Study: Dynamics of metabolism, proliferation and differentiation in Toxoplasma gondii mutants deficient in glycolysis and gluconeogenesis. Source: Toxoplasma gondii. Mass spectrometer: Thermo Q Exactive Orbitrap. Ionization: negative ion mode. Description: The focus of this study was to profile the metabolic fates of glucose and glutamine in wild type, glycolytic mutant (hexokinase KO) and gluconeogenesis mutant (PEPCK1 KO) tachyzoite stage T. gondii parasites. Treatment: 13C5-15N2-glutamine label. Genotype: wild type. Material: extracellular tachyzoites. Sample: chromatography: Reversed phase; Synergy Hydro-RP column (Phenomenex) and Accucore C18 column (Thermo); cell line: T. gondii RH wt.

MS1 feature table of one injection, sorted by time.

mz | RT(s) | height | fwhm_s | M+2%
177.844 | 82 | 5.7e4 | 3 | -
252.901 | 82 | 5.1e4 | 4 | -
498.180 | 82 | 4.9e4 | 2 | -
141.867 | 82 | 4.5e4 | 3 | -
310.858 | 82 | 3.5e4 | 3 | -
159.859 | 82 | 1.0e5 | 3 | -
125.872 | 82 | 9.1e4 | 3 | -
103.039 | 82 | 7.4e4 | 80 | -
127.869 | 82 | 6.3e4 | 3 | -
291.884 | 82 | 6.1e4 | 3 | -
151.947 | 82 | 3.8e4 | 2 | -
320.886 | 82 | 2.4e5 | 4 | -
405.864 | 82 | 9.4e4 | 3 | -
122.951 | 82 | 6.6e4 | 4 | -
389.887 | 82 | 6.5e4 | 3 | -
164.934 | 82 | 5.5e4 | 2 | -
203.004 | 82 | 5.4e4 | 3 | -
231.871 | 82 | 4.7e4 | 4 | -
159.878 | 82 | 4.4e4 | 2 | -
175.827 | 82 | 4.2e4 | 2 | -
134.874 | 82 | 2.8e5 | 1 | -
365.884 | 82 | 1.8e5 | 3 | -
275.906 | 82 | 1.7e5 | 4 | -
172.867 | 82 | 1.5e5 | 3 | -
187.873 | 82 | 1.3e5 | 3 | -
145.086 | 82 | 1.2e5 | 30 | -
281.906 | 82 | 6.5e4 | 2 | -
161.947 | 82 | 5.6e4 | 3 | -
377.911 | 82 | 5.4e4 | 3 | -
637.837 | 82 | 4.8e4 | 1 | -
198.922 | 82 | 4.6e4 | 2 | -
226.918 | 82 | 4.0e4 | 3 | -
159.035 | 82 | 3.8e4 | 2 | -
126.880 | 83 | 2.0e5 | 4 | -
136.931 | 83 | 1.3e5 | 4 | -
424.843 | 83 | 9.8e4 | 3 | -
189.870 | 83 | 9.2e4 | 2 | -
508.868 | 83 | 8.5e4 | 3 | -
450.845 | 83 | 8.1e4 | 2 | -
378.908 | 83 | 8.1e4 | 2 | -
